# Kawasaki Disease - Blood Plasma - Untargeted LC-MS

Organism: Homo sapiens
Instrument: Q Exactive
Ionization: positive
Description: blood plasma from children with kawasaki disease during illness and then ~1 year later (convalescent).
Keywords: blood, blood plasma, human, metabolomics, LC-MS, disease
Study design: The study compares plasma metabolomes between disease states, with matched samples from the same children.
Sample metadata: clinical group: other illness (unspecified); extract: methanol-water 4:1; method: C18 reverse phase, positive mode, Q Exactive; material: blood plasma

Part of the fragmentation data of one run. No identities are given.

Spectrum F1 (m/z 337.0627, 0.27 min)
peaks = [(62.982, 3), (72.081, 2), (80.948, 1), (103.984, 1), (132.003, 15), (134.019, 1), (138.053, 7), (146.019, 6), (160.035, 3), (164.030, 3), (175.046, 7), (178.009, 6), (182.043, 2), (189.061, 1), (190.009, 1), (203.077, 14), (204.025, 28), (217.056, 6), (221.053, 2), (221.088, 5), (233.051, 6), (235.067, 2), (247.067, 6), (261.046, 4), (265.066, 1), (279.057, 17), (293.073, 1), (337.062, 100)]

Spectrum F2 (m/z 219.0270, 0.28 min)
peaks = [(62.982, 3), (80.948, 3), (82.945, 100), (85.029, 6), (90.977, 29), (98.976, 7), (116.071, 4), (116.986, 3), (130.050, 4), (130.123, 5), (159.051, 15), (177.061, 8), (219.027, 3)]

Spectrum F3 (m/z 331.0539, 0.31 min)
peaks = [(56.965, 29), (80.948, 5), (96.922, 7), (125.107, 10), (142.018, 7), (144.033, 6), (156.033, 4), (160.028, 5), (164.023, 10), (172.028, 5), (181.065, 11), (183.044, 5), (197.060, 8), (199.076, 23), (200.023, 6), (201.055, 6), (213.055, 4), (217.086, 10), (225.055, 64), (231.065, 7), (243.066, 63), (245.046, 5), (251.034, 6), (261.077, 13), (269.045, 33), (287.055, 90), (305.066, 31), (331.052, 100)]

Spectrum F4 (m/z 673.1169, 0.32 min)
peaks = [(78.969, 2), (78.973, 2), (132.003, 3), (149.102, 2), (192.952, 2), (199.991, 10), (203.078, 6), (204.025, 7), (233.051, 2), (247.067, 3), (255.033, 4), (279.058, 3), (315.045, 5), (315.080, 60), (337.063, 100), (359.045, 5), (381.026, 42), (597.463, 3), (661.185, 3), (673.118, 6)]

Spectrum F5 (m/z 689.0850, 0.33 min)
peaks = [(123.914, 3), (182.042, 5), (240.758, 3), (257.075, 4), (315.081, 100), (353.036, 28), (396.996, 16), (464.945, 3), (596.899, 4), (609.128, 3)]

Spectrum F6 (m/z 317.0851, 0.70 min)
peaks = [(231.056, 9), (258.079, 5), (289.062, 17), (317.085, 100)]

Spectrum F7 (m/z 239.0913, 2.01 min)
peaks = [(50.051, 5), (61.947, 5), (84.960, 16), (173.798, 6), (179.071, 93), (193.086, 93), (200.938, 8), (221.081, 13), (239.090, 100)]

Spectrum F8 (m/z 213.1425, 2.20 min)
peaks = [(84.960, 5), (129.048, 19), (131.027, 5), (145.043, 36), (153.036, 5), (165.811, 4), (179.100, 7), (195.132, 24), (197.111, 9), (213.142, 100)]

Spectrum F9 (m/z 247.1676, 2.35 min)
peaks = [(59.981, 4), (66.028, 5), (75.081, 4), (124.087, 100), (135.973, 5), (203.011, 16), (212.016, 10), (242.249, 6)]

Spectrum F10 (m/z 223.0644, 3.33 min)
peaks = [(56.021, 16), (84.960, 67), (102.970, 23), (223.064, 100)]

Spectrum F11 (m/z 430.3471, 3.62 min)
peaks = [(101.060, 2), (124.063, 2), (145.102, 3), (159.117, 3), (163.142, 3), (194.846, 2), (199.148, 3), (217.190, 4), (219.203, 2), (227.143, 5), (231.205, 2), (245.153, 5), (245.219, 3), (323.267, 3), (341.278, 8), (358.284, 21), (359.289, 100), (377.299, 36)]

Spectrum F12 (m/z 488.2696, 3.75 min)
peaks = [(133.009, 7), (316.374, 6), (444.281, 17), (470.259, 16), (488.270, 100)]

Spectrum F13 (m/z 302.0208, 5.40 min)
peaks = [(55.935, 7), (64.977, 6), (70.066, 16), (72.937, 7), (107.910, 7), (112.100, 100), (114.935, 6), (148.977, 7), (157.006, 7), (171.912, 7), (172.030, 7), (174.009, 11), (212.024, 8), (213.848, 6), (217.027, 19), (243.007, 7)]

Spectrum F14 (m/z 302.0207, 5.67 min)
peaks = [(70.065, 17), (71.930, 6), (77.922, 6), (112.100, 100), (116.951, 8), (130.966, 8), (171.994, 7), (172.029, 10), (186.045, 8), (217.028, 12)]

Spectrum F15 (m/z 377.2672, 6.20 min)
peaks = [(59.077, 7), (89.060, 10), (124.072, 8), (180.148, 7), (377.267, 100)]

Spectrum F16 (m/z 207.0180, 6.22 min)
peaks = [(115.964, 100), (116.972, 6), (121.065, 6), (124.087, 12), (133.975, 35), (148.087, 3), (165.114, 5), (165.991, 8), (184.002, 12)]

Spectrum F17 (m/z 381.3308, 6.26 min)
peaks = [(96.899, 5), (129.048, 18), (145.043, 12), (225.945, 4), (363.321, 5), (381.330, 100)]

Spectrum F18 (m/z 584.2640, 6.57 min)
peaks = [(95.897, 5), (227.119, 13), (269.105, 6), (271.107, 5), (286.103, 5), (286.132, 26), (296.715, 5), (297.127, 6), (299.140, 100), (318.959, 5), (455.427, 7), (510.592, 6), (584.263, 8)]
